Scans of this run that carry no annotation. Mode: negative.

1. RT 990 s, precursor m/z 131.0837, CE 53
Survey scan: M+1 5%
52.4729 [97];
112.5211 [100]

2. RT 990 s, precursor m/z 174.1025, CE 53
61.9883 [14];
131.0840 [34];
132.0876 [100]

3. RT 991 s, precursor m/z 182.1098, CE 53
90.1262 [18];
91.9753 [21];
105.8752 [20];
137.0907 [100];
138.0949 [34]

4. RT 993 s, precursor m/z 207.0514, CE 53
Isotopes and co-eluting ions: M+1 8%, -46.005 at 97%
50.4626 [73];
107.1442 [100];
154.7497 [80];
177.1169 [83];
183.1683 [83]

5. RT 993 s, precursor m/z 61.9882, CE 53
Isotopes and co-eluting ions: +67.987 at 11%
61.9883 [100]

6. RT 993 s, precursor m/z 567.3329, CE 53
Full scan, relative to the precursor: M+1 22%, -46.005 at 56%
201.0574 [79];
303.8892 [100];
332.1188 [95];
370.3637 [94]

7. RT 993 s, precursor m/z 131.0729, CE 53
51.0188 [67];
74.6515 [57];
75.7495 [58];
85.0663 [100]

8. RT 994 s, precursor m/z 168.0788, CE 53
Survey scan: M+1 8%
72.0093 [56];
73.0565 [48];
91.9756 [100];
141.9980 [56];
152.0562 [91]

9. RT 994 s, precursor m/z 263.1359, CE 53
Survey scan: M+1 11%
62.8645 [43];
67.2134 [42];
71.4689 [41];
91.9753 [100];
125.5303 [48];
168.7579 [46];
170.0465 [47];
236.8223 [47]

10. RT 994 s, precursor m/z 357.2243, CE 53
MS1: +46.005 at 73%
91.9731 [100];
91.9783 [59];
112.0398 [55];
144.8384 [58];
148.1204 [73];
150.0033 [53];
154.8122 [56];
327.2744 [53]

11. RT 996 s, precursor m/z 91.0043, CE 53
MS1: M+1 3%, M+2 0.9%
51.1006 [75];
54.6226 [80];
74.6620 [92];
80.3620 [100]

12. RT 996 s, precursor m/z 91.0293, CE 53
60.5222 [22];
91.0294 [100]

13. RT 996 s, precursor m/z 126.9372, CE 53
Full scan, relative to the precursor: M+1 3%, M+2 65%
50.2717 [29];
55.7048 [33];
82.9467 [100];
88.2721 [38];
94.4203 [36];
107.5305 [37];
113.6116 [35]

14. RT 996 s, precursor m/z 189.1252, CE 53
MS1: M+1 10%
72.3935 [11];
87.5911 [11];
91.9756 [14];
120.1771 [11];
122.4634 [11];
155.4144 [12];
161.8850 [11];
189.1252 [100]

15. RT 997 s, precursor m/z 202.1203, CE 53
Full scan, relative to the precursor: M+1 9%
75.0350 [19];
91.9744 [22];
129.1469 [19];
145.0995 [26];
158.1319 [18];
202.1204 [100]

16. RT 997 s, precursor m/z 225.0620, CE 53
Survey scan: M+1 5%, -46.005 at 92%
57.9772 [75];
61.2080 [75];
62.5569 [78];
64.6320 [85];
71.3418 [83];
101.0353 [92];
219.8562 [100]

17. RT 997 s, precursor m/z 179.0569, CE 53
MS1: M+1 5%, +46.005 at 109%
52.3452 [99];
56.7108 [77];
61.9426 [91];
116.6971 [100]

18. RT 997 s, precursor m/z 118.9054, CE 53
50.3211 [84];
51.1763 [73];
53.8237 [76];
55.6568 [80];
57.6255 [87];
61.7805 [78];
86.6127 [100];
95.8151 [98]

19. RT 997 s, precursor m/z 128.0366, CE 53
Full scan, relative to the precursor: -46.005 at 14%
52.7543 [32];
61.2066 [38];
110.6038 [44];
128.0368 [100]

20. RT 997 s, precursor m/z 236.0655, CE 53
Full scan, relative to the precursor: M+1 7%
50.0639 [20];
90.1148 [22];
91.9766 [30];
151.0525 [46];
168.0787 [100]

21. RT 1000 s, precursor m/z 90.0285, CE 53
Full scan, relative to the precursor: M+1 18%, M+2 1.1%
62.4614 [4];
80.2342 [4];
90.0284 [100]

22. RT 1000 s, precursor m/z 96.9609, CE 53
78.9594 [21];
79.9576 [26];
93.8762 [3];
96.9610 [100]

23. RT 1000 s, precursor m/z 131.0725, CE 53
51.9378 [46];
59.9837 [56];
85.0665 [85];
111.9933 [73];
131.0742 [100]

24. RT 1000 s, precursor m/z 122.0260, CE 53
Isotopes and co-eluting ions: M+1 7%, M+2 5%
53.0050 [54];
94.0308 [96];
115.0629 [68];
122.0258 [100]

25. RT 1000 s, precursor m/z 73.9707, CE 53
55.0742 [96];
69.2104 [100];
70.1685 [79]

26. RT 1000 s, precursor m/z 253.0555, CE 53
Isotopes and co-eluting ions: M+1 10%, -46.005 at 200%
61.9883 [100];
74.9707 [16];
88.8678 [15];
226.9737 [20]

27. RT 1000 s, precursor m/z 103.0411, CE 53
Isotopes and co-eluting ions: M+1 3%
51.3737 [81];
54.5730 [84];
61.0945 [85];
62.4581 [83];
65.9702 [100];
71.8505 [91]

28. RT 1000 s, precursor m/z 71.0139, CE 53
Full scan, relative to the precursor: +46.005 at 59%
67.0123 [68];
71.0140 [100]

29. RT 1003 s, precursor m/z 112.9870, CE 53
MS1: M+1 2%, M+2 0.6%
54.0259 [11];
60.8765 [12];
68.9957 [100];
91.7924 [12];
105.4053 [12]

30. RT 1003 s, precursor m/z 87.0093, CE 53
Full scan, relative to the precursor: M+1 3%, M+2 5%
51.2575 [29];
63.9727 [32];
68.4769 [28];
87.0094 [100]

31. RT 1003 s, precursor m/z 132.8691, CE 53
56.9454 [12];
80.0111 [17];
132.8687 [100]

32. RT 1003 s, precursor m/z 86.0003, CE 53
52.5610 [34];
57.9259 [42];
69.4456 [45];
69.9630 [39];
72.6717 [41];
86.0001 [100]

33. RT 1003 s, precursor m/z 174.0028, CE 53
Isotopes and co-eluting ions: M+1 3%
61.9883 [100];
62.6526 [6];
93.4892 [6];
102.0710 [6];
112.9897 [6];
134.7055 [7]

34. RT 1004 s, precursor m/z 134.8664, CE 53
50.6913 [16];
52.5536 [16];
55.4891 [16];
66.5382 [18];
67.4866 [16];
75.0088 [18];
87.1305 [20];
134.8669 [100]

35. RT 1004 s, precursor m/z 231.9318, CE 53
50.2504 [62];
67.0642 [72];
75.0673 [98];
84.6645 [91];
94.5780 [87];
97.7987 [80];
158.9635 [100]

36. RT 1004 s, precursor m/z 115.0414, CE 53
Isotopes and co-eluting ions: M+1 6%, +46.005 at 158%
57.1708 [81];
59.6034 [74];
67.9171 [96];
77.5241 [90];
83.8585 [80];
95.6796 [100];
101.2553 [91]

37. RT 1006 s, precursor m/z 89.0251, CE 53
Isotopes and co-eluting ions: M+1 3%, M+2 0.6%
71.0139 [3];
87.0094 [2];
89.0251 [100]

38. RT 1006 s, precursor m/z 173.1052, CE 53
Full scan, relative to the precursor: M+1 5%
131.0838 [100];
133.1528 [11];
149.1859 [13];
154.9487 [34]

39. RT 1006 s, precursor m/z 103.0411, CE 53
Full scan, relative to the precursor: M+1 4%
57.0342 [32];
58.0292 [28];
59.0137 [86];
73.0300 [43];
76.9012 [30];
98.8987 [35];
103.0413 [100]

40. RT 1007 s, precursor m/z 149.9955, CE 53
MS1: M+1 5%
50.6180 [97];
57.8861 [93];
67.1340 [77];
73.6182 [89];
75.5474 [94];
97.3209 [91];
106.0062 [100]

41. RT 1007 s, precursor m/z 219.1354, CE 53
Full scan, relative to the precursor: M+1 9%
53.5852 [13];
98.5023 [17];
128.5670 [18];
180.5719 [16];
180.7470 [15];
200.4447 [16];
219.1363 [100]

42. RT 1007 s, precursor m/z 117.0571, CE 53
52.0708 [34];
73.0297 [74];
91.9733 [39];
99.9266 [100]

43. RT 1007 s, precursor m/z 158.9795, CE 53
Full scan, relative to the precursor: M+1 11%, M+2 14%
78.9633 [35];
88.0494 [38];
91.9124 [33];
102.9898 [79];
130.9851 [100]

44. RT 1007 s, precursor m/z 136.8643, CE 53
93.0356 [100];
122.0352 [26];
136.8633 [62]

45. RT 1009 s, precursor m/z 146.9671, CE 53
61.9883 [100];
87.9258 [8];
102.9500 [7]

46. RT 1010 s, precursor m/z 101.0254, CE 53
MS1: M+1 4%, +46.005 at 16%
67.9537 [87];
73.0299 [89];
84.9766 [82];
96.0907 [100]

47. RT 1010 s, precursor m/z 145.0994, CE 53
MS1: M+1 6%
51.8821 [2];
63.2697 [2];
66.2661 [2];
72.4264 [2];
73.4154 [3];
75.4882 [2];
91.9765 [3];
105.5371 [2];
145.0995 [100]

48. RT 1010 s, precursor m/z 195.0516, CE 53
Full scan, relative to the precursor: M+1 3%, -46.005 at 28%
52.6599 [72];
75.0089 [100];
91.2178 [72];
96.6639 [61];
104.7173 [72];
139.2541 [92];
184.5846 [74]

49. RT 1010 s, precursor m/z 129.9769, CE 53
56.8492 [35];
60.1797 [40];
61.9883 [100];
70.0366 [34];
70.5003 [35];
75.7585 [42];
77.7719 [31];
85.3825 [42];
99.3566 [38];
106.2347 [40];
119.6514 [41]

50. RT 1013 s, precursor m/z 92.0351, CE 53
82.2050 [6];
92.0353 [100]

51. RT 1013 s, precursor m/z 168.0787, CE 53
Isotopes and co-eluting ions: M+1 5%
92.9996 [21];
103.8656 [18];
115.1155 [25];
151.0525 [33];
168.0784 [100]

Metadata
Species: Rattus norvegicus
MS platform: Thermo Q Exactive Orbitrap
Sample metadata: health: control (group housed); time: 3 weeks treatment; dose: 15 mg/kg/day; material: serum; treatment: fluoxetine; group: Control
Project: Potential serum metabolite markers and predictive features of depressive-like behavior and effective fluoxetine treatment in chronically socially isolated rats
